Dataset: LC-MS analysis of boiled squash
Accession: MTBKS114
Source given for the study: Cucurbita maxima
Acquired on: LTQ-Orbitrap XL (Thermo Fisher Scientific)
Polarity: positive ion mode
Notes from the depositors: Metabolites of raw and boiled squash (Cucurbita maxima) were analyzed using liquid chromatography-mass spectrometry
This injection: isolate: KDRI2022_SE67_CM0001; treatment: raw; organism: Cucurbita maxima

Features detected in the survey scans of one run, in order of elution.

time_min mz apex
23.68 1096.578 1.3e5
23.68 217.191 1.2e5
23.68 1097.151 9.0e4
23.68 1279.341 8.7e4
23.68 481.400 7.8e4
23.71 1096.865 1.6e5
23.71 1096.721 1.3e5
23.74 1097.008 1.4e5
23.76 497.199 6.7e5
23.76 966.455 1.9e5
23.76 1047.520 1.5e5
23.76 321.144 1.3e5
23.76 513.173 9.3e4
23.76 475.217 8.6e4
23.76 545.181 8.6e4
23.76 369.154 8.5e4
23.76 519.181 7.2e4
23.76 257.086 7.0e4
23.79 436.254 3.2e5
23.79 464.285 8.4e4
23.82 419.227 5.5e5
23.82 441.209 1.5e5
23.82 476.249 1.3e5
23.84 231.159 3.0e5
23.84 656.328 9.3e4
23.84 639.301 8.6e4
23.90 440.249 1.3e5
23.90 436.142 7.4e4
23.93 393.115 1.0e5
23.93 416.191 8.7e4
23.98 689.279 1.9e5
23.98 712.355 1.8e5
24.01 102.128 2.7e5
24.04 234.065 7.2e4
24.06 307.102 6.3e5
24.06 289.092 5.1e5
24.06 451.157 5.0e5
24.06 474.233 4.6e5
24.06 163.060 1.5e5
24.06 1024.499 1.3e5
24.06 348.129 1.2e5
24.06 467.131 8.7e4
24.06 499.139 8.1e4
24.06 429.175 7.9e4
24.06 271.081 7.5e4
24.06 473.140 7.2e4
24.06 351.216 7.0e4
24.09 679.297 5.0e5
24.09 701.279 2.3e5
24.09 475.217 8.8e4
24.15 235.175 1.9e5
24.18 473.202 2.4e5
24.18 534.197 1.8e5
24.18 450.233 1.6e5
24.18 253.143 1.6e5
24.18 271.154 1.1e5
24.18 195.138 9.4e4
24.18 361.165 7.6e4
24.21 392.228 2.3e5
24.21 410.144 2.2e5
24.21 490.228 2.1e5
24.21 558.254 1.2e5
24.21 427.171 1.2e5
24.21 526.218 1.0e5
24.23 712.355 1.7e5
24.23 366.176 9.1e4
24.26 468.186 3.7e5
24.26 485.213 2.2e5
24.26 689.279 1.8e5
24.29 303.159 6.4e5
24.29 500.249 4.4e5
24.29 221.081 2.9e5
24.29 483.222 1.7e5
24.29 321.170 1.1e5
24.29 505.204 8.5e4
24.32 573.208 8.4e4
24.32 528.280 7.7e4
24.35 144.982 4.6e5
24.35 389.180 3.7e5
24.35 429.173 1.0e5
24.35 452.249 8.2e4
24.38 231.159 4.0e5
24.38 383.206 1.9e5
24.38 428.249 1.9e5
24.38 249.170 1.5e5
24.40 202.144 1.3e5
24.40 235.169 7.1e4
24.43 526.218 7.1e4
24.46 476.249 9.9e4
24.46 536.285 9.8e4
24.49 515.249 2.0e5
24.49 235.192 7.1e4
24.52 502.264 2.4e5
24.52 484.275 2.1e5
24.52 235.175 2.0e5
24.52 479.189 1.9e5
24.52 762.318 8.8e4
24.52 1038.515 7.4e4
24.52 448.218 7.1e4
24.54 235.175 1.8e5
24.57 173.154 8.2e4
24.60 295.102 3.9e5
24.60 445.204 3.3e5
24.60 468.280 3.0e5
24.60 213.148 1.3e5
24.60 1021.523 1.3e5
24.60 259.081 8.5e4
24.60 423.222 8.2e4
24.60 1031.496 8.0e4
24.60 447.180 7.2e4
24.63 392.228 8.4e4
24.66 415.196 1.7e5
24.66 235.133 7.7e4
24.68 209.117 1.8e5
24.68 253.143 7.3e4
24.71 321.144 1.0e5
24.74 513.233 1.2e5
24.77 515.249 3.0e5
24.85 724.355 4.5e5
24.85 511.203 1.5e5
24.85 372.645 9.9e4
24.85 646.307 9.3e4
24.85 717.253 8.8e4
24.85 1287.572 8.4e4
24.85 305.175 7.7e4
24.85 367.112 7.6e4
24.85 1149.561 7.2e4
24.98 665.282 3.7e5
24.98 448.211 1.4e5
24.98 440.249 8.6e4
25.01 677.282 2.4e5
25.07 349.201 1.1e5
25.07 459.222 9.4e4
25.16 383.206 1.1e5
25.27 530.260 2.3e5
25.27 388.139 1.4e5
25.30 351.180 1.4e5
25.30 333.170 1.4e5
25.30 586.249 7.2e4
25.36 447.220 1.1e5
25.36 295.102 1.1e5
25.36 470.296 8.1e4
25.38 465.187 1.6e5
25.41 665.282 2.9e5
25.47 458.202 2.0e5
25.55 235.175 2.0e5
25.55 493.181 1.9e5
25.55 614.281 1.3e5
25.58 478.228 6.0e5
25.58 443.191 1.4e5
25.58 249.060 7.2e4
25.58 483.183 7.1e4
25.61 536.270 1.7e5
25.61 501.233 9.8e4
25.61 519.243 7.1e4
25.64 132.004 2.9e5
25.64 235.186 2.2e5
25.64 199.029 9.1e4
25.66 173.030 2.0e5
25.69 146.980 2.5e5
25.69 356.207 1.1e5
25.72 581.259 6.7e5
25.72 563.249 4.7e5
25.72 235.184 3.2e5
25.72 545.238 1.7e5
25.72 603.241 1.2e5
25.72 378.043 1.2e5
25.72 333.206 1.1e5
25.72 315.195 1.1e5
25.72 626.317 8.3e4
25.72 376.045 8.0e4
25.72 1100.542 7.3e4
25.78 659.271 1.3e5
25.81 144.982 5.1e5
25.81 466.264 1.5e5
25.89 391.196 1.9e5
25.92 469.207 3.1e5
25.92 426.233 1.5e5
25.92 342.264 1.4e5
25.95 235.176 2.2e5
25.95 368.191 1.2e5
25.95 478.228 7.3e4
25.98 171.149 6.0e5
25.98 144.982 5.7e5
25.98 235.187 1.8e5
25.98 1279.006 1.3e5
25.98 378.046 7.5e4
26.01 163.133 5.3e5
26.01 235.174 2.1e5
26.01 639.192 8.9e4
26.06 1279.341 2.2e5
26.06 959.882 1.1e5
26.09 208.191 1.3e5
26.09 1097.437 1.2e5
26.09 107.070 1.1e5
26.12 634.343 2.9e5
26.15 455.264 1.6e5
26.15 141.959 1.2e5
26.18 171.149 5.4e5
26.18 1279.842 1.3e5
26.21 599.233 6.5e5
26.21 616.260 3.5e5
26.23 959.757 1.1e5
26.26 1096.292 1.4e5
26.29 441.191 4.0e5
26.29 1096.578 3.7e5
26.29 679.257 3.0e5
26.29 459.201 2.4e5
26.29 393.154 2.2e5
26.29 702.333 1.9e5
26.29 1138.550 1.2e5
26.29 375.144 1.0e5
26.29 657.275 9.1e4
26.29 431.206 8.0e4
26.32 1096.864 4.4e5
26.32 1097.008 3.5e5
26.32 959.631 9.4e4
26.35 1096.721 4.0e5
26.35 1097.151 3.1e5
26.38 235.169 9.2e4
26.41 651.302 3.6e5
26.41 1096.435 2.9e5
26.41 1279.174 1.8e5
26.41 110.020 1.1e5
26.41 1280.009 9.2e4
26.41 960.133 7.1e4
26.43 144.982 5.5e5
26.43 498.223 1.1e5
26.43 442.265 1.1e5
26.46 1279.508 2.1e5
26.46 1097.294 1.7e5
26.46 157.122 1.2e5
26.52 694.271 1.1e5
26.60 158.003 6.6e5
26.60 182.985 1.4e5
26.69 651.302 3.0e5
26.69 469.207 1.1e5
26.72 235.174 1.8e5
26.83 645.255 1.1e5
26.83 235.188 9.7e4
26.85 229.141 1.3e5
26.85 280.248 1.1e5
26.88 144.982 5.3e5
26.88 224.186 4.5e5
26.88 198.149 7.2e4
26.91 216.159 2.6e5
27.05 365.196 2.4e5
27.05 544.275 1.8e5
27.05 528.244 7.6e4
27.08 179.064 7.2e4
27.10 235.175 2.7e5
27.10 235.185 2.6e5
27.13 144.982 5.3e5
27.13 1146.754 5.0e5
27.16 514.264 7.4e4
27.22 158.003 6.6e5
27.22 235.186 2.3e5
27.22 649.287 9.2e4
27.25 477.233 9.9e4
27.27 341.138 9.6e4
27.33 619.276 2.3e5
27.48 281.117 6.5e5
27.53 296.243 7.6e4
27.59 1092.598 8.8e4
27.61 145.035 7.9e4
27.75 649.287 7.1e4
27.89 235.175 1.7e5
28.03 689.245 8.0e4
28.06 235.191 7.2e4
28.11 633.292 5.2e5
28.11 337.128 2.6e5
28.11 678.350 7.8e4
28.14 144.982 4.6e5
28.14 372.165 9.7e4
28.14 655.274 8.5e4
28.22 235.175 1.7e5
28.25 612.208 9.1e4
28.28 235.185 2.8e5
28.36 477.233 1.3e5
28.36 689.245 9.2e4
28.39 255.065 1.9e5
28.39 235.175 1.9e5
28.53 236.178 1.5e5
28.58 349.201 7.0e4
28.72 526.258 8.8e4
28.75 247.133 1.7e5
28.75 265.143 7.4e4
28.89 235.185 2.0e5
28.89 235.175 2.0e5
28.97 574.286 8.2e4
29.00 158.003 5.4e5
29.19 158.003 5.3e5
29.28 230.175 2.1e5
29.28 235.175 1.5e5
29.55 146.980 2.5e5
29.58 144.982 5.2e5
29.66 235.175 1.9e5
29.72 452.210 7.2e4
29.99 235.184 2.9e5
29.99 235.175 2.3e5
30.05 346.259 1.6e5
30.05 293.211 1.4e5
30.07 602.311 8.6e4
30.10 235.175 1.9e5
30.18 297.112 3.5e5
30.21 158.003 4.7e5
30.48 645.292 8.6e4
30.48 225.148 7.4e4
30.59 534.936 7.5e4
30.65 235.185 2.2e5
30.65 235.192 7.8e4
30.79 235.175 2.0e5
30.79 378.043 1.2e5
30.81 158.003 3.8e5
30.87 577.222 7.3e4
31.11 144.982 4.7e5
31.25 820.979 8.4e4
31.28 141.127 1.4e5
31.28 159.138 7.3e4
31.33 171.149 4.3e5
31.33 348.274 1.7e5
31.33 295.227 1.5e5
31.33 195.138 9.3e4
31.36 213.148 7.7e4
31.39 235.175 2.4e5
31.52 525.269 1.0e5
31.55 144.982 4.9e5
31.60 244.191 4.3e5
31.60 226.180 8.8e4
31.63 235.175 2.0e5
31.66 144.982 5.2e5
31.66 814.988 4.6e5
31.66 818.982 2.5e5
31.66 812.991 2.0e5
31.77 274.274 1.0e5
31.79 235.185 2.4e5
31.82 610.211 9.3e4
31.85 235.176 2.3e5
31.85 480.984 1.3e5
31.90 171.149 4.1e5
31.93 365.196 1.4e5
32.09 235.169 8.4e4
32.23 819.986 8.4e4
32.34 235.184 2.8e5
32.36 378.042 1.1e5
32.44 817.989 1.5e5
32.47 235.174 1.5e5
32.50 551.853 1.2e5
32.58 144.982 5.6e5
32.58 235.185 2.3e5
32.66 534.936 7.5e4
32.72 144.982 5.3e5
32.80 214.180 9.2e4
32.90 158.003 2.5e5
32.99 144.982 5.5e5
33.04 287.141 8.3e4
33.09 316.285 1.3e5
33.23 235.176 2.0e5
33.31 144.982 5.4e5
33.36 235.175 2.0e5
33.36 235.187 1.5e5
33.42 627.281 2.5e5
33.47 144.982 5.5e5
33.50 478.986 9.8e4
33.61 880.700 1.5e5
33.71 880.901 1.3e5
33.71 881.101 7.6e4
33.80 144.982 5.6e5
33.80 1144.635 1.4e5
33.82 1144.384 1.2e5
33.85 235.186 2.5e5
33.85 378.045 1.1e5
33.85 880.500 1.1e5
33.96 230.248 1.4e5
33.99 541.280 6.6e5
33.99 551.351 1.5e5
34.04 235.169 1.1e5
34.04 856.454 8.9e4
34.12 235.176 1.6e5
34.15 228.269 8.2e4
34.28 378.042 9.5e4
34.28 889.101 7.3e4
34.30 469.354 2.1e5
34.30 889.502 1.1e5
34.30 889.302 1.1e5
34.30 1140.656 7.3e4
34.33 235.174 2.1e5
34.35 144.982 5.5e5
34.40 899.336 7.5e4
34.43 269.088 5.6e5
34.43 269.062 1.1e5
34.43 369.005 9.0e4
34.43 195.044 7.7e4
34.45 430.077 2.9e5
34.45 182.517 1.4e5
34.48 314.139 4.9e5
34.48 644.112 4.1e5
34.48 556.128 1.8e5
34.48 296.040 1.8e5
34.48 422.091 1.3e5
